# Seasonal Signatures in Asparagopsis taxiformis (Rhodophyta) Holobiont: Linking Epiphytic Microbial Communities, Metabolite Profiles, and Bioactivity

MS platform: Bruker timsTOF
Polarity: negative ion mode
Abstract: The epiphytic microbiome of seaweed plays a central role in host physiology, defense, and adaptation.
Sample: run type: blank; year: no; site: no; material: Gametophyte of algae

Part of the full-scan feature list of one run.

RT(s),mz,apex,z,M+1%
307,311.1692,2.6e4,1,21
307,286.8912,2.0e3,-,-
308,309.1742,6.9e3,-,-
309,305.2161,2.1e4,1,18
309,392.8564,1.7e3,-,-
309,118.9518,1.7e3,-,-
312,353.2014,3.5e3,-,-
313,325.1849,2.3e4,1,21
314,269.2127,2.5e3,-,-
315,297.2440,1.7e3,-,-
316,274.1818,1.1e4,1,20
316,319.2318,5.7e3,-,-
318,359.2623,1.8e3,-,-
320,339.2007,1.7e4,1,24
320,653.3023,7.0e3,-,-
320,235.1343,3.2e3,-,-
323,199.1709,1.4e4,-,-
323,337.2063,4.9e3,-,-
324,279.2335,1.8e3,-,-
326,473.2831,1.9e4,1,35
326,246.8988,3.1e3,-,-
326,180.9265,1.9e3,-,-
328,295.2277,1.8e3,-,-
330,321.2109,4.1e3,-,-
331,405.1572,2.0e3,-,-
333,134.9732,2.4e3,-,-
333,511.2515,1.6e3,-,-
334,225.1864,1.4e4,-,-
334,267.2334,2.7e3,-,-
337,263.1657,4.5e3,-,-
339,213.1863,8.2e3,-,-
339,535.2126,2.5e3,-,-
341,233.1550,6.1e3,-,-
342,429.2477,6.5e3,1,33
342,469.2381,3.6e3,1,40
342,327.1799,2.2e3,-,-
343,365.1645,1.9e4,1,30
343,299.2597,1.6e4,1,23
343,419.1517,4.4e3,1,31
343,297.2440,4.0e3,-,-
343,251.2017,3.8e3,-,-
343,339.2368,1.6e3,-,-
345,313.2753,1.2e4,-,-
345,443.1420,5.3e3,1,40
345,383.1753,2.3e3,-,-
349,255.2333,1.0e5,1,19
349,239.2019,3.1e4,1,13
349,165.0409,7.0e3,-,-
352,205.1599,3.1e5,1,15
354,489.2691,3.2e3,-,-
355,227.2019,2.6e5,1,15
355,277.2176,2.9e3,-,-
357,369.2809,2.2e3,-,-
357,327.2731,1.8e3,-,-
358,345.2833,2.8e3,-,-
360,484.3058,1.1e4,-,-
360,470.2614,2.5e3,-,-
360,365.2188,1.9e3,-,-
361,465.2245,3.7e3,-,-
361,172.8432,2.1e3,-,-
361,654.6048,2.1e3,-,-
361,184.8638,1.7e3,-,-
361,475.2535,1.6e3,-,-
363,343.2678,3.9e3,-,-
363,521.2201,2.7e3,-,-
364,534.3028,8.2e3,-,-
366,253.2177,4.3e5,1,18
366,281.2492,2.9e4,1,20
366,467.2318,9.4e3,-,-
366,583.5127,5.5e3,-,-
368,305.1978,6.1e4,1,25
368,182.9889,4.6e3,-,-
369,449.2948,8.6e3,1,40
369,351.2033,3.9e3,-,-
369,535.3530,1.7e3,-,-
369,775.5370,1.7e3,-,-
371,353.3065,4.5e4,1,28
371,690.2838,2.5e4,1,30
371,423.0276,2.5e3,-,-
371,127.0013,2.2e3,-,-
371,523.2175,1.6e3,-,-
373,241.2175,2.9e5,1,16
373,390.3124,1.7e4,-,-
373,239.0599,1.3e4,-,-
373,284.2600,9.4e3,1,23
373,223.0287,9.2e3,-,-
373,571.5128,6.2e3,-,-
373,835.5578,4.6e3,1,59
373,433.3328,3.4e3,-,-
373,468.2338,3.3e3,-,-
373,547.4225,2.0e3,-,-
373,144.9649,1.7e3,-,-
375,329.2887,8.5e4,1,26
375,116.9286,2.5e4,-,-
375,327.2908,1.4e4,1,20
375,269.2490,1.2e4,1,17
375,658.2783,6.4e3,1,31
375,740.6412,5.4e3,1,44
375,718.5968,5.4e3,-,-
375,672.2937,4.4e3,-,-
